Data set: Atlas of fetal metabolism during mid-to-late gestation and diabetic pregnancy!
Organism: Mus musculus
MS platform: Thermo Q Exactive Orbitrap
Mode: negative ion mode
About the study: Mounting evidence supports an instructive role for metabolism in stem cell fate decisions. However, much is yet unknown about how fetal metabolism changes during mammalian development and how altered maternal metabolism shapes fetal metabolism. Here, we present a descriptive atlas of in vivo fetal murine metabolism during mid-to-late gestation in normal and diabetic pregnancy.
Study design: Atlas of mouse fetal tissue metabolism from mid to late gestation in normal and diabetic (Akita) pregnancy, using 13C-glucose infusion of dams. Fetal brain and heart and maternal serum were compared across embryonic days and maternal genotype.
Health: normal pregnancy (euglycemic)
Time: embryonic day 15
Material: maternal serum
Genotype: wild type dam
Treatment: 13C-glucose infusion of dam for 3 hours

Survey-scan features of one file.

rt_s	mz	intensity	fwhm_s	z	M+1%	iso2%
363	354.030	1.3e5	22	-	-	-
363	128.009	7.6e4	29	-	-	-
363	160.006	5.2e4	41	-	-	-
363	399.095	4.8e4	16	-	-	-
363	405.102	3.9e4	22	-	-	-
363	594.207	3.5e4	16	-	-	-
363	869.708	3.5e4	22	-	-	-
363	361.139	3.4e4	16	-	-	-
363	372.092	3.2e4	22	-	-	-
363	356.082	3.2e4	19	-	-	-
363	142.997	3.1e4	29	-	-	-
363	218.021	3.1e4	25	-	-	-
363	869.908	3.1e4	41	-	-	-
363	148.032	3.0e4	57	-	-	-
363	114.022	2.7e4	19	-	-	-
363	222.039	2.5e4	25	-	-	-
363	545.187	2.2e4	16	-	-	-
363	200.022	2.0e4	19	-	-	-
363	251.066	1.9e4	13	-	-	-
363	154.070	1.9e4	16	-	-	-
363	310.128	1.9e4	41	-	-	-
363	354.082	1.8e4	16	-	-	-
363	112.986	1.6e4	35	-	-	-
363	162.039	1.5e4	35	-	-	-
363	158.125	1.5e4	44	-	-	-
363	411.089	1.3e4	25	-	-	-
366	263.099	1.7e5	22	-	-	-
366	277.085	1.3e5	25	1	21	-
366	252.108	1.2e5	22	-	-	-
366	182.896	8.9e4	44	-	-	-
366	114.018	7.6e4	29	-	-	-
366	966.344	7.1e4	38	3	116	-
366	966.455	5.7e4	41	3	149	-
366	215.091	5.0e4	41	-	-	-
366	180.040	4.6e4	25	-	-	-
366	182.996	4.1e4	22	-	-	-
366	180.001	3.6e4	16	-	-	-
366	94.991	3.1e4	84	-	-	-
366	323.072	2.8e4	22	-	-	-
366	251.076	2.5e4	32	-	-	-
366	246.097	2.3e4	19	-	-	-
366	324.071	2.3e4	25	-	-	-
366	94.954	2.2e4	119	-	-	-
366	255.034	2.1e4	13	-	-	-
366	181.062	1.9e4	19	-	-	-
366	401.155	1.8e4	13	-	-	-
369	229.047	2.0e5	22	-	-	-
369	182.987	8.3e4	22	-	-	-
369	159.076	6.6e4	25	-	-	-
369	209.065	5.4e4	32	-	-	-
369	269.062	5.4e4	35	-	-	-
369	204.029	4.6e4	54	-	-	-
369	520.264	4.2e4	13	-	-	-
369	166.021	3.7e4	119	-	-	-
369	216.086	3.2e4	35	-	-	-
369	141.065	3.1e4	25	-	-	-
369	869.608	3.0e4	29	2	78	-
369	544.225	2.9e4	13	-	-	-
369	94.969	2.8e4	69	-	-	-
369	522.243	2.6e4	13	-	-	-
369	542.246	2.6e4	16	-	-	-
369	134.986	2.5e4	41	-	-	-
369	495.205	2.4e4	13	-	-	-
369	243.086	2.3e4	51	-	-	-
369	180.128	1.9e4	16	-	-	-
369	362.076	1.8e4	16	-	-	-
369	233.065	1.8e4	22	-	-	-
369	151.038	1.6e4	45	-	-	-
372	120.065	2.2e5	22	-	-	-
372	341.170	1.7e5	19	1	17	-
372	132.029	1.6e5	38	-	-	-
372	220.081	1.5e5	25	-	-	-
372	339.191	1.0e5	22	1	18	-
372	453.053	8.8e4	22	-	-	-
372	346.160	5.1e4	29	-	-	-
372	292.150	5.1e4	16	-	-	-
372	295.083	4.4e4	19	-	-	-
372	451.050	4.1e4	25	-	-	-
372	452.052	4.0e4	25	-	-	-
372	264.089	3.5e4	16	-	-	-
372	363.152	3.4e4	19	-	-	-
372	361.173	3.0e4	19	-	-	-
372	227.102	2.9e4	57	-	-	-
372	135.034	2.7e4	38	-	-	-
372	169.049	2.6e4	29	-	-	-
372	160.096	2.6e4	19	-	-	-
372	154.060	2.4e4	57	-	-	-
372	255.058	2.2e4	13	-	-	-
372	174.076	2.0e4	32	-	-	-
372	224.039	2.0e4	13	-	-	-
372	135.033	1.9e4	19	-	-	-
372	230.102	1.7e4	16	-	-	-
372	235.092	1.5e4	13	-	-	-
372	217.081	1.4e4	19	-	-	-
375	101.023	5.1e5	28	1	5	-
375	220.118	2.9e5	25	1	9	-
375	139.042	2.2e5	25	-	-	-
375	138.038	1.9e5	25	-	-	-
375	158.117	1.7e5	25	-	-	-
375	283.067	1.7e5	25	1	13	-
